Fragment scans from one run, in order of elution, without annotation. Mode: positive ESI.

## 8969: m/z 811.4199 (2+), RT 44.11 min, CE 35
  308.1978|4
  456.1589|4
  538.3094|2
  609.4031|3
  666.0886|22
  666.9725|5
  680.0684|73
  681.0045|14
  722.6761|17
  723.7341|4
  727.7514|8
  728.6664|5
  736.3091|99
  737.1766|100
  788.1570|27
  789.0716|7
  793.1116|9
  794.0323|9
  801.7370|8
  994.4534|5
  995.5004|3
  1065.4463|13
  1066.5378|6
  1164.5544|24
  1165.4851|15
  1166.5150|5
  1221.6022|12
  1222.5417|6

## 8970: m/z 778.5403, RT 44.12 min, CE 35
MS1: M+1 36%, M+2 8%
  264.9248|18
  266.9878|18
  269.0977|27
  282.0333|15
  283.2373|22
  287.0598|39
  328.0660|18
  372.2301|15
  372.8596|21
  382.3020|18
  446.8110|20
  472.9423|35
  474.2256|31
  500.3460|100
  518.3055|48
  544.1989|19
  554.2056|30
  558.5746|35
  561.3366|22
  584.5427|16
  595.5805|21
  613.7955|25
  615.7628|27
  637.4006|18
  666.5153|24
  717.3161|37
  742.5583|65
  760.4838|53

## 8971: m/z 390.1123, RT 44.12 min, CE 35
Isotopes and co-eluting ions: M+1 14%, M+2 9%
  114.0272|4
  134.8924|7
  137.1009|18
  166.8314|6
  223.1042|17
  251.1383|23
  253.8672|7
  269.2017|8
  276.1467|12
  279.2486|5
  282.1514|21
  298.1393|51
  303.2798|11
  308.0720|100
  308.9099|6
  313.3091|11
  317.6605|9
  318.3253|4
  322.1247|25
  326.2114|6
  332.0724|10
  334.2061|15
  351.2696|7
  358.8459|10
  368.7919|7
  372.4034|70
  374.7400|15
  375.9679|16

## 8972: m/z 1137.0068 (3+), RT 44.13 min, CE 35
  870.5728|17
  962.0566|14
  965.7834|12
  997.8833|12
  1006.7729|13
  1040.6702|26
  1054.2871|19
  1079.6633|100
  1080.6953|19
  1082.3844|15
  1091.8428|14
  1109.6431|15
  1113.3750|11
  1118.8860|25
  1119.9297|32
  1120.9448|11
  1212.7131|23
  1213.4552|32
  1287.2637|14
  1303.4863|17
  1368.0388|29
  1402.6851|12
  1432.0471|12
  1444.0365|58
  1444.8333|41
  1462.1141|74
  1509.4240|19
  1518.6115|28

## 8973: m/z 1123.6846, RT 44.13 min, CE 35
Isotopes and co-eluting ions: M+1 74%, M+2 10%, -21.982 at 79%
  863.3850|3
  864.4572|2
  898.5433|2
  899.6567|2
  948.5870|1
  949.6539|1
  994.6162|6
  995.6035|7
  1037.6951|3
  1038.6642|4
  1061.6515|1
  1062.7651|1
  1065.7083|84
  1066.6740|100
  1067.7527|5
  1095.7139|3
  1096.7078|4
  1105.6812|18
  1106.6788|24

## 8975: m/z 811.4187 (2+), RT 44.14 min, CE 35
  308.2188|5
  456.2578|4
  538.3136|4
  666.1392|26
  667.0413|4
  671.3291|4
  679.9034|53
  680.5398|51
  681.4837|4
  722.6168|17
  727.6078|9
  736.3297|77
  736.9974|100
  737.9117|8
  788.1810|34
  789.1036|10
  793.1630|14
  794.1655|11
  801.6984|14
  994.5955|4
  1065.3928|10
  1066.4767|9
  1164.5522|27
  1165.5868|21
  1166.6331|6
  1221.6140|12
  1222.7350|8
  1223.7832|4

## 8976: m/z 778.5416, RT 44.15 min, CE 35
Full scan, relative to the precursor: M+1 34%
  235.2160|6
  281.1315|16
  282.1797|7
  329.1018|6
  339.3467|8
  341.8845|7
  355.1348|10
  355.9417|15
  371.1094|14
  399.3667|6
  415.1610|14
  500.4794|81
  502.4955|20
  518.4030|100
  519.4863|5
  534.3907|5
  556.5457|20
  593.1628|6
  595.4002|32
  633.1503|7
  647.9553|12
  718.4010|13
  723.8194|8
  735.3906|9
  742.5337|44
  759.5774|36
  760.4117|16
  761.4172|15

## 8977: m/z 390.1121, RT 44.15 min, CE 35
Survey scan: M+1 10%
  118.9887|6
  137.0428|27
  138.1121|28
  164.1130|17
  165.1837|38
  200.1159|11
  237.9526|14
  243.0002|7
  245.0097|11
  251.2210|8
  263.1248|6
  264.3110|11
  270.8660|12
  273.2032|11
  307.9371|100
  321.9328|17
  346.6931|17
  349.2448|7
  352.3448|12
  361.2040|8
  362.2559|14
  371.1164|30
  372.2728|93
  373.0597|6
  376.0748|13
  382.1338|20
  385.1834|7
  388.0135|12

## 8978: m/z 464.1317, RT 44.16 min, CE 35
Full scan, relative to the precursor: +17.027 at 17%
  177.1237|30
  192.8914|47
  194.1494|39
  195.0379|100
  196.1372|7
  207.0328|9
  208.1400|33
  209.1009|80
  209.9232|16
  210.9971|11
  227.1116|8
  253.2733|10
  266.0786|9
  287.2843|16
  323.3687|10
  354.2168|8
  385.1036|9
  403.7445|9
  404.4965|11
  420.3295|12
  421.2287|8
  427.1225|9
  428.0469|14
  445.2881|50
  446.3025|56
  447.4367|8
  454.7907|24
  461.8144|11

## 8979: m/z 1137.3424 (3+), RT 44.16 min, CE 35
  356.1143|14
  819.9415|9
  824.3350|8
  881.5359|9
  883.8165|6
  935.5592|6
  962.7858|10
  965.7502|8
  967.5701|6
  994.0448|5
  1000.6118|7
  1008.5566|8
  1044.6215|8
  1051.8175|9
  1066.6580|8
  1079.6572|100
  1087.5890|11
  1109.7866|9
  1119.4255|50
  1213.3040|5
  1286.0784|17
  1368.1459|5
  1431.1843|8
  1444.3877|37
  1462.5048|18
  1526.0712|5
  1671.7013|6
  1679.9513|6

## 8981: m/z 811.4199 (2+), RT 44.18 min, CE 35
  308.2361|3
  439.1318|2
  456.1891|2
  666.0606|14
  666.9142|2
  671.6740|2
  680.1129|55
  681.1063|8
  722.3543|7
  723.0549|8
  727.7644|5
  728.5967|2
  736.5650|100
  737.5170|19
  787.8222|9
  788.5853|12
  793.2318|7
  794.0630|6
  801.7133|6
  994.4832|4
  995.5420|2
  1065.4847|8
  1066.5449|4
  1164.6005|18
  1165.5676|12
  1166.5735|4
  1221.6588|6
  1222.6656|4

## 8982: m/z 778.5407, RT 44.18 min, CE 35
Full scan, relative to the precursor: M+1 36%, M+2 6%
  225.2352|11
  250.9687|47
  281.0644|69
  284.7615|20
  329.1781|12
  356.2205|27
  356.9791|11
  371.1942|20
  373.0680|22
  408.1954|10
  431.0941|17
  446.5464|11
  477.9243|14
  495.1729|11
  500.5494|100
  502.9734|23
  504.9000|48
  518.1887|25
  522.7799|16
  544.3002|13
  553.8836|16
  590.6221|13
  741.5322|56
  742.4803|64
  750.5158|13
  759.6198|13
  760.6939|18
  762.6871|24

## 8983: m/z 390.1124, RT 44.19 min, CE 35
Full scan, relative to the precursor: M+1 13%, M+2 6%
  135.1811|10
  137.0195|100
  164.1164|21
  165.1346|48
  190.9501|8
  222.9008|16
  228.9848|11
  251.2888|13
  265.2605|11
  296.2306|9
  297.2983|11
  308.0343|92
  322.0652|25
  328.8672|12
  336.0127|20
  344.2514|23
  346.1798|26
  347.3741|12
  348.4285|17
  349.1639|27
  354.3236|23
  358.0395|9
  362.2852|18
  372.4246|77
  373.9781|8
  376.2464|16
  381.0799|55
  387.6681|12

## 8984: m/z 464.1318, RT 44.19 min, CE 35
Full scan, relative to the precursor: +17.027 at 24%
  177.0484|31
  178.8764|7
  192.9941|34
  193.9514|26
  195.1313|100
  207.0358|11
  208.1389|29
  209.1348|47
  210.1994|18
  211.1164|6
  223.0543|5
  227.1593|7
  253.1454|8
  288.1288|7
  311.0185|5
  337.7075|7
  389.1457|7
  403.4284|6
  408.4132|11
  409.2945|9
  410.1533|7
  417.3737|8
  420.1623|7
  422.2357|10
  445.3930|35
  446.3521|11
  447.3708|6
  449.1044|11

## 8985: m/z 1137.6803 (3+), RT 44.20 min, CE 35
  869.6110|13
  912.4890|13
  926.8269|11
  955.7794|12
  997.3445|24
  1006.7136|29
  1008.3475|21
  1034.6461|10
  1040.2294|19
  1051.5930|25
  1054.0906|25
  1054.6947|15
  1079.6913|100
  1080.6836|19
  1091.7739|15
  1109.7041|16
  1119.7638|30
  1286.2064|41
  1286.9835|55
  1288.7542|12
  1367.8114|21
  1368.6329|11
  1415.5308|16
  1444.1493|96
  1444.9967|50
  1462.3870|39
  1463.2491|11
  1509.4364|19

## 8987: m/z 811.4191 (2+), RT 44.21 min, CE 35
  308.2192|2
  456.2654|2
  665.7957|7
  666.5667|6
  671.4804|2
  680.1014|46
  681.0723|7
  722.5981|12
  723.5394|2
  727.9911|4
  736.6130|100
  737.5257|15
  780.3243|2
  788.1237|18
  789.0503|6
  792.8790|3
  793.6046|7
  801.7834|6
  994.4453|4
  995.4937|2
  1065.4761|7
  1066.5045|4
  1164.5095|16
  1165.5487|10
  1166.6016|4
  1221.5883|5
  1222.6099|4
  1223.7478|2

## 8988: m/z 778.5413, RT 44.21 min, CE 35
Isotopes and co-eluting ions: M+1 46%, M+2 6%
  249.0861|13
  267.1231|21
  281.1434|13
  283.0403|22
  355.0992|20
  370.9122|29
  372.3115|13
  431.1964|33
  446.8466|16
  500.3032|100
  503.3729|27
  504.7260|18
  518.4615|37
  540.2100|10
  553.4476|47
  580.9168|16
  590.4651|11
  608.1353|11
  613.3389|16
  637.6628|12
  647.2654|16
  663.4341|16
  700.3515|9
  732.8765|10
  741.7791|60
  742.7324|97
  743.3665|11
  760.2712|43

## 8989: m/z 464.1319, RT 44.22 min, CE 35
  177.1628|30
  192.9532|27
  194.0478|61
  195.1486|76
  196.1505|25
  207.1178|14
  208.1099|33
  209.1691|100
  210.1772|20
  227.1320|7
  263.1680|8
  280.1144|11
  288.2982|21
  290.2129|11
  297.9800|9
  309.2196|8
  353.2434|7
  370.6621|13
  392.0356|16
  405.2385|10
  428.1441|14
  431.9781|11
  435.3690|9
  436.3234|25
  445.3317|27
  446.2335|30
  448.8601|10
  455.3347|43

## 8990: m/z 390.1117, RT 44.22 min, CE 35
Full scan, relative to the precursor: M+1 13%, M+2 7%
  116.9608|5
  120.0276|4
  137.0826|31
  137.9676|7
  140.0536|6
  153.0267|7
  164.0667|21
  165.1041|25
  166.1850|13
  183.2284|5
  245.2537|12
  250.2262|6
  251.2323|11
  284.1695|13
  298.1426|23
  307.9986|100
  321.9697|9
  324.7330|7
  342.3101|12
  343.4000|7
  344.2485|7
  358.8788|14
  361.3102|21
  362.3548|18
  371.3379|12
  372.2727|68
  375.0763|20
  376.0143|5

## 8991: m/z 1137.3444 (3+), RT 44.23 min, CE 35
  820.1914|17
  962.3611|29
  998.2949|32
  1054.0796|33
  1054.8538|41
  1079.6111|62
  1080.7397|22
  1110.5896|17
  1119.4149|20
  1120.7168|16
  1184.7124|47
  1213.0601|20
  1213.7756|28
  1286.5270|51
  1287.2710|30
  1302.1625|13
  1303.1376|22
  1304.3229|13
  1368.3864|36
  1369.0590|17
  1411.9272|12
  1416.1058|14
  1444.0150|20
  1444.8412|35
  1461.9205|12
  1462.6710|100
  1486.8574|19
  1518.7811|17

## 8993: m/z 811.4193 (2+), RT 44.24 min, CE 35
  308.3302|2
  456.2949|2
  538.2951|2
  666.0163|10
  666.9901|2
  671.7896|1
  680.0820|47
  681.0023|9
  722.5499|12
  723.4501|4
  727.9207|5
  736.5944|100
  737.5297|13
  787.8659|9
  788.6227|10
  793.2037|7
  794.0778|4
  801.6357|7
  994.5132|4
  995.4819|1
  1065.5093|7
  1066.5286|3
  1164.5676|14
  1165.5468|8
  1166.5081|3
  1221.4948|6
  1222.5200|4
  1223.6567|2

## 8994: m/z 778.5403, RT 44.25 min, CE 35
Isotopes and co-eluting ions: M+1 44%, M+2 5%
  281.1220|14
  282.1651|10
  309.2101|7
  325.0968|6
  355.0173|14
  356.4218|9
  368.3514|11
  373.2259|12
  429.2594|9
  430.8711|19
  444.8913|9
  446.0814|7
  447.1096|7
  467.2729|7
  499.7689|10
  500.4418|100
  504.9226|38
  518.3051|48
  594.2678|8
  622.4389|6
  631.4839|19
  731.6227|6
  732.5200|11
  735.7259|10
  740.1600|7
  742.4875|31
  759.4850|11
  760.2792|8

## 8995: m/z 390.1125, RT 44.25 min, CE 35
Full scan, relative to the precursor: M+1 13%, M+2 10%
  133.1217|3
  134.1169|3
  137.1280|28
  164.1237|9
  165.0972|31
  223.1909|7
  237.1062|3
  251.0791|23
  277.0135|3
  293.1161|7
  296.8427|4
  298.0762|12
  307.9619|100
  310.9997|4
  321.9675|36
  323.8299|4
  335.0290|3
  343.2545|10
  344.1283|6
  344.7300|15
  346.4229|7
  352.3143|10
  354.1843|7
  361.3484|3
  362.1532|10
  372.1854|48
  374.8615|5
  375.9199|5

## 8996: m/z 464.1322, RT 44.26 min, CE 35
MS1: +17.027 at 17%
  177.0981|24
  191.9868|11
  192.8906|37
  194.2286|37
  195.1383|71
  207.0297|9
  208.1133|26
  209.1079|100
  210.2461|18
  211.0571|15
  226.0641|10
  234.9549|5
  252.0607|7
  266.0860|6
  269.3091|9
  280.1293|7
  281.0934|8
  296.2367|9
  350.2386|5
  353.2164|5
  396.2538|5
  400.2340|7
  418.1474|8
  420.7610|11
  427.0115|7
  427.7253|5
  431.3050|5
  436.4129|12

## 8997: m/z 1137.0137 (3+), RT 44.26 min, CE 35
  823.7103|8
  838.4857|7
  853.4187|10
  893.4948|8
  929.9368|17
  1007.1975|9
  1010.5237|10
  1026.0305|8
  1034.6329|9
  1040.7375|27
  1054.1384|20
  1079.7738|100
  1080.7164|12
  1091.8413|14
  1109.7954|10
  1110.5785|10
  1119.5668|34
  1122.9956|10
  1188.2615|7
  1286.6316|16
  1302.4968|8
  1367.7351|8
  1368.6396|12
  1444.0237|57
  1444.9032|19
  1462.3619|92
  1518.2825|14
  1519.1075|11

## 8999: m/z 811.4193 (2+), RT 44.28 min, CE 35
  308.1335|3
  439.1853|3
  456.2684|3
  538.3594|2
  665.8104|9
  666.6219|10
  680.0987|56
  681.0369|11
  722.5591|12
  723.3923|3
  727.7136|5
  728.3769|2
  736.5786|100
  737.4996|25
  788.1334|21
  789.0959|4
  793.2189|11
  794.1486|4
  801.9408|5
  994.4825|4
  995.4744|3
  1065.4645|7
  1066.4602|4
  1164.5115|15
  1165.5479|11
  1166.5646|4
  1221.5603|7
  1222.7135|4

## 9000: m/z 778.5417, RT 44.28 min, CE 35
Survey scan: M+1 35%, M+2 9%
  222.8729|17
  281.2763|34
  282.1554|18
  283.0873|58
  335.2368|10
  370.8271|14
  371.8610|15
  373.2946|15
  377.3870|16
  429.1821|17
  430.8257|12
  444.8687|25
  500.4503|76
  503.0641|16
  503.8138|14
  504.9631|69
  518.3584|100
  518.9772|13
  537.4866|16
  629.8815|21
  632.9472|18
  686.5734|14
  704.4553|25
  723.0129|14
  724.5551|10
  736.9379|17
  742.6428|65
  760.3618|95

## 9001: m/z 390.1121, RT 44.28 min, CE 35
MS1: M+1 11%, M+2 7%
  118.8815|10
  137.1248|58
  164.0744|51
  165.1099|25
  166.8994|10
  208.1532|8
  251.9624|23
  255.8287|13
  263.1050|12
  290.0246|20
  291.9828|9
  302.0654|10
  307.9808|100
  321.9219|37
  336.7466|14
  347.3544|18
  349.1143|22
  353.2119|28
  357.1080|7
  358.3980|8
  361.3189|7
  362.3606|30
  370.7594|23
  371.4602|35
  372.3837|88
  375.1280|22
  376.1035|15
  381.7148|15

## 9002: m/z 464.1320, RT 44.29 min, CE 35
  145.0620|10
  177.0039|19
  179.1561|17
  192.1547|13
  193.0908|32
  194.0194|34
  195.0723|93
  196.0853|16
  206.8967|19
  208.0495|63
  209.1010|100
  210.0231|22
  211.1078|39
  226.9225|12
  287.1495|16
  288.1120|8
  290.0719|13
  321.1368|9
  338.6706|17
  356.2102|9
  418.2316|28
  419.0479|10
  422.4872|11
  428.1139|32
  432.4253|14
  433.2678|10
  445.3341|87
  446.3496|67

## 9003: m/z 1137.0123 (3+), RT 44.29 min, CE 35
  469.1295|22
  992.3018|14
  994.3621|9
  1008.4314|11
  1031.6719|11
  1034.1514|9
  1040.6381|13
  1054.7556|17
  1079.6831|100
  1080.8290|18
  1110.1259|16
  1119.8351|22
  1125.0127|9
  1184.5818|8
  1189.3674|16
  1212.8760|22
  1213.5906|14
  1286.5842|20
  1287.3899|15
  1302.6687|9
  1368.2543|20
  1443.7932|40
  1444.8141|54
  1461.7549|17
  1462.5713|10
  1509.2697|8
  1519.1095|12
  1537.6317|8

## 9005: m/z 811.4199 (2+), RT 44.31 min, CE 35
  308.2819|3
  456.3147|3
  665.8166|7
  666.5355|12
  679.9066|45
  680.5598|44
  681.5391|4
  722.6491|21
  723.5467|9
  727.6558|4
  728.4340|4
  736.3275|94
  737.0147|100
  737.9329|4
  788.1200|27
  788.9949|9
  793.2481|14
  794.1297|6
  801.7313|9
  994.4998|5
  1065.5732|10
  1066.4847|8
  1164.5072|28
  1165.5730|15
  1166.5524|4
  1221.5250|7
  1222.5399|8
  1359.6511|3

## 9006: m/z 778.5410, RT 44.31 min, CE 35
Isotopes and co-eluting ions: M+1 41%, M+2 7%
  267.0644|13
  269.2549|21
  281.1620|37
  372.9473|15
  398.3429|13
  430.2195|15
  444.9888|18
  446.4564|13
  447.1270|22
  489.0994|11
  500.3472|100
  502.9694|34
  504.0227|27
  505.0025|50
  518.5304|54
  519.5677|16
  520.9257|18
  554.1938|20
  616.7794|10
  631.2623|10
  637.3578|11
  644.0361|11
  679.7678|20
  686.8806|13
  732.1877|11
  739.4891|12
  742.7534|80
  760.1848|38

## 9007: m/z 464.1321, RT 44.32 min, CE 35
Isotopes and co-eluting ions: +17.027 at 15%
  177.1729|21
  179.0320|6
  180.1170|8
  192.9793|19
  194.0898|31
  195.1203|100
  207.0442|16
  208.0668|33
  209.1250|72
  210.1279|12
  211.1861|10
  226.8249|9
  235.9941|12
  269.0622|8
  275.1726|9
  290.0014|6
  299.2384|8
  309.1152|10
  317.3465|8
  336.1369|7
  375.1927|10
  390.1971|9
  443.1996|6
  445.4002|37
  446.2993|56
  447.1649|15
  448.0936|10
  448.9897|9

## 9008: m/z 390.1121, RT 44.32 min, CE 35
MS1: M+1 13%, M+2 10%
  119.1528|6
  137.0609|6
  164.1875|11
  165.0938|10
  169.1518|3
  187.1254|3
  202.1511|5
  224.1484|3
  269.2338|4
  276.8284|11
  282.2968|4
  284.1508|3
  290.1948|3
  307.9994|100
  317.3506|4
  318.0888|5
  319.2116|3
  322.0176|25
  333.2694|7
  353.3657|3
  358.7449|3
  362.3827|11
  364.0439|4
  371.1185|3
  372.2831|38
  374.8946|8
  376.0362|14
  381.0906|20

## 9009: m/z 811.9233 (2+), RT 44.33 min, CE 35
  308.1362|3
  665.8721|3
  666.7108|11
  680.2425|42
  681.0535|18
  722.8545|13
  723.6335|5
  728.0873|6
  736.7897|100
  737.5182|37
  788.3682|19
  789.1297|8
  793.0980|3
  794.0255|7
  802.2067|9
  994.4900|3
  995.5609|4
  1065.4830|4
  1066.4833|8
  1067.5394|2
  1164.4812|8
  1165.5509|18
  1166.5339|7
  1167.5452|2
  1221.5272|3
  1222.5753|7
  1223.5201|2
  1359.6235|2

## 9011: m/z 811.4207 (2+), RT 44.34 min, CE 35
  308.2276|3
  439.1340|2
  666.1193|13
  666.9915|2
  680.0418|49
  681.0194|11
  722.3758|6
  723.1019|9
  727.8122|4
  728.4702|2
  736.5707|100
  737.5252|21
  787.6651|3
  788.2861|17
  792.7496|2
  793.5666|8
  801.8025|5
  802.5330|2
  994.4487|4
  995.5790|2
  1065.4612|8
  1066.5208|4
  1164.5618|17
  1165.5732|10
  1166.5861|4
  1221.5590|6
  1222.5139|5
  1223.6331|2

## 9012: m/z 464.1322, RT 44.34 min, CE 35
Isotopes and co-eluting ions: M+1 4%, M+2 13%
  177.1559|21
  181.1098|11
  193.1354|36
  193.9485|23
  195.0607|89
  196.0048|8
  207.1390|11
  208.1802|18
  209.0063|100
  210.1223|8
  211.1810|32
  212.0002|7
  226.9331|11
  248.2605|12
  263.1316|7
  288.2819|19
  298.2062|8
  336.2284|9
  385.0838|9
  400.3434|9
  418.0393|7
  418.8256|8
  434.4482|10
  442.7482|9
  445.5037|58
  446.3868|30
  448.3432|8
  454.8723|12

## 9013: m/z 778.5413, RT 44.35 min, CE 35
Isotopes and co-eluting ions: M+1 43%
  249.1226|14
  269.1571|13
  281.1834|41
  283.1472|14
  343.1650|18
  355.3508|13
  371.2445|14
  390.6625|12
  428.6786|15
  430.9622|30
  496.0276|21
  500.4024|100
  504.8962|22
  518.1111|51
  558.6421|17
  567.6521|16
  619.3139|14
  628.3315|11
  695.6769|20
  700.8304|11
  703.9776|30
  741.5693|35
  742.6373|67
  748.4198|12
  754.1763|25
  759.6467|43
  760.2840|24
  761.5672|19

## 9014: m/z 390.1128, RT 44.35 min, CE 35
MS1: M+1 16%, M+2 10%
  119.0460|16
  137.1150|25
  164.0805|54
  231.0108|7
  236.1261|8
  251.2251|16
  277.0467|11
  282.2861|8
  285.8451|8
  297.1567|21
  308.0879|100
  325.3967|9
  333.3768|9
  337.0519|8
  343.4066|21
  346.0665|8
  348.3326|14
  349.3073|14
  354.3280|7
  359.1540|30
  360.0424|18
  362.2995|21
  364.1044|10
  371.3071|49
  372.4527|99
  375.4114|26
  376.0615|27
  380.0613|14

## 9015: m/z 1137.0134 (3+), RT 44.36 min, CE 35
  459.2129|4
  469.2310|15
  712.3225|4
  795.3370|5
  819.6609|8
  893.7205|9
  1000.8796|6
  1023.5458|10
  1031.6321|12
  1034.2629|17
  1075.8423|6
  1079.5752|100
  1080.4940|30
  1091.8848|7
  1109.7628|10
  1110.7123|11
  1111.6174|6
  1119.5603|18
  1233.0757|5
  1286.3335|11
  1287.2585|14
  1367.8499|9
  1368.4618|12
  1411.8458|11
  1444.0314|33
  1444.9498|5
  1462.2640|63
  1463.1101|5

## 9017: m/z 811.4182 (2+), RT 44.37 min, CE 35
  308.2394|3
  439.2148|2
  456.2687|2
  666.1190|12
  667.0671|2
  680.0943|47
  681.0087|10
  722.6420|13
  723.6185|3
  727.7582|4
  728.5478|2
  736.6078|100
  737.5194|21
  787.8590|9
  788.6461|12
  793.1594|6
  793.9774|6
  801.8152|6
  994.4063|4
  995.4168|2
  1065.4342|6
  1066.6293|4
  1164.5245|17
  1165.5717|10
  1166.5178|5
  1221.6072|7
  1222.6323|4
  1223.4998|2

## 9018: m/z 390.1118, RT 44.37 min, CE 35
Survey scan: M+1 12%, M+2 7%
  136.1441|6
  137.0432|40
  164.1940|32
  165.0094|27
  178.1316|8
  239.2676|25
  247.1281|9
  249.9337|6
  251.1485|21
  263.0665|6
  276.2461|32
  289.2175|6
  294.7725|19
  298.1998|16
  306.3766|10
  308.1140|100
  319.3306|7
  322.0629|23
  337.1277|7
  339.0779|8
  344.1558|21
  345.1512|9
  346.2115|16
  346.9052|8
  348.8722|16
  356.2446|8
  364.8389|11
  381.1904|13

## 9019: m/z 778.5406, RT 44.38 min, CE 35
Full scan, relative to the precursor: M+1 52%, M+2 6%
  281.0225|13
  324.2691|10
  343.1125|21
  372.8177|14
  428.6728|10
  429.9103|9
  441.1986|10
  447.2394|9
  456.0718|10
  478.3980|9
  491.8329|9
  500.3862|59
  518.4506|100
  589.3670|10
  607.6462|24
  615.0364|17
  618.4116|7
  635.1033|8
  637.7416|11
  700.3831|10
  702.6708|26
  728.7061|8
  733.1638|8
  742.3542|46
  746.3956|7
  760.2889|51
  761.6072|8
  762.2241|7

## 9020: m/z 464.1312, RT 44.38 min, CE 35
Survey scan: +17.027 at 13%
  177.1923|23
  191.2268|10
  193.0329|22
  194.0565|39
  195.1215|100
  207.1937|9
  208.1339|13
  209.0461|76
  210.2536|18
  211.0784|19
  211.9105|7
  213.0919|8
  265.2570|6
  309.0939|11
  309.9749|10
  329.9874|7
  336.3800|13
  379.0583|7
  408.4733|16
  427.3244|9
  428.2586|9
  433.1018|6
  436.7379|6
  444.6597|10
  445.4908|22
  446.4514|16
  447.4001|12
  448.8794|9

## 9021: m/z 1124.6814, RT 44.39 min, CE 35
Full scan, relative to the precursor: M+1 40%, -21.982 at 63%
  863.6427|2
  864.6233|2
  881.3606|1
  898.6443|2
  899.6954|1
  948.7050|1
  949.6810|1
  994.6001|7
  995.5851|7
  1037.6979|3
  1038.7148|5
  1061.6736|1
  1062.5710|1
  1065.6525|96
  1066.6365|100
  1067.7373|5
  1095.6398|4
  1096.7401|4
  1105.6086|21
  1106.6549|29

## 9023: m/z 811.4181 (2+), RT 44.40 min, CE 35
  308.2526|6
  538.3310|4
  666.0361|21
  667.0146|7
  680.0651|93
  681.0907|14
  722.3584|12
  723.1135|15
  727.3969|5
  728.0667|11
  736.3077|100
  736.9156|96
  737.5234|32
  788.1412|30
  789.0449|7
  793.1810|13
  794.0133|6
  801.7380|8
  994.4292|7
  995.5410|4
  1065.5267|14
  1066.5365|10
  1164.5642|29
  1165.6024|20
  1166.5350|5
  1221.5132|13
  1222.5103|8
  1223.5604|4

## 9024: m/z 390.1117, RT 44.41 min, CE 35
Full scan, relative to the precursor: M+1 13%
  120.0529|8
  137.1805|27
  138.1090|7
  164.1749|41
  165.0621|55
  184.2324|8
  213.2651|7
  219.2763|7
  243.2621|9
  251.2010|9
  257.1529|11
  259.9082|6
  296.6768|12
  297.9229|7
  308.0288|100
  309.8606|9
  320.1685|8
  322.1492|24
  330.2990|12
  335.1898|8
  344.3827|7
  348.3482|11
  349.0789|22
  358.8228|7
  371.3708|52
  372.3823|81
  374.8790|19
  375.9294|16

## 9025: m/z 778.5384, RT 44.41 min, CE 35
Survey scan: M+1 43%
  224.1296|25
  265.9882|10
  281.9882|45
  283.2483|20
  298.2722|18
  370.9934|37
  372.7744|19
  445.1876|38
  488.9666|34
  500.4562|100
  502.9274|8
  504.8315|59
  515.4480|14
  517.0106|29
  518.2744|17
  526.9172|8
  551.2521|11
  615.0554|8
  616.4212|14
  619.6400|9
  646.7423|22
  676.1351|9
  741.9522|41
  742.6172|53
  751.0020|11
  753.5251|84
  759.6411|21
  760.4160|15

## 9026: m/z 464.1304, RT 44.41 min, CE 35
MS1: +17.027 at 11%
  177.1430|13
  191.9922|7
  193.1160|25
  194.0122|37
  195.1467|86
  208.1828|31
  209.2075|100
  210.2506|18
  211.0307|22
  212.0858|7
  224.9077|7
  282.2235|16
  287.2917|11
  310.2850|10
  321.2479|7
  382.4694|7
  385.4455|9
  408.9035|8
  417.7059|9
  428.0824|10
  431.4447|9
  432.9253|21
  436.4499|9
  445.3994|41
  446.2640|31
  447.9693|9
  454.8303|14
  456.3011|7

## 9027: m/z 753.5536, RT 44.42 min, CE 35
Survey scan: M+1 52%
  268.9533|15
  299.2549|16
  331.3187|23
  349.0508|24
  427.0828|34
  443.1112|30
  448.5347|19
  459.1942|15
  480.2078|15
  566.3877|11
  591.8758|27
  603.1295|13
  603.8976|17
  606.0875|27
  611.8050|29
  614.8588|25
  620.0552|15
  639.3438|16
  656.3302|12
  675.3969|28
  677.8647|29
  692.5547|18
  711.7808|22
  726.4362|20
  735.2377|100
  736.2939|24
  737.2398|19
  739.0046|56

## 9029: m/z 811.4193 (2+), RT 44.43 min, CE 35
  308.1635|3
  456.2470|3
  538.2857|2
  666.0673|17
  666.9440|2
  679.7703|19
  680.6240|46
  714.0859|2
  722.3326|9
  723.0607|8
  727.6391|5
  728.4576|2
  736.6155|100
  737.5689|22
  787.8334|12
  788.6202|10
  793.1429|6
  793.9936|5
  801.7391|6
  994.4847|5
  995.5926|2
  1065.4653|8
  1066.5891|5
  1164.5576|15
  1165.4800|14
  1166.5613|4
  1221.5369|6
  1222.5895|4

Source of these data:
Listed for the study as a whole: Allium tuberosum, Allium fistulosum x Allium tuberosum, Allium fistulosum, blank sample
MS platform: LTQ-FT (Thermo Fisher Scientific)
Sample: organism: Allium fistulosum; cultivar: Nissatonegi; tissue: leaf
Title: Comaparaive metabolite analysis of three Allium species
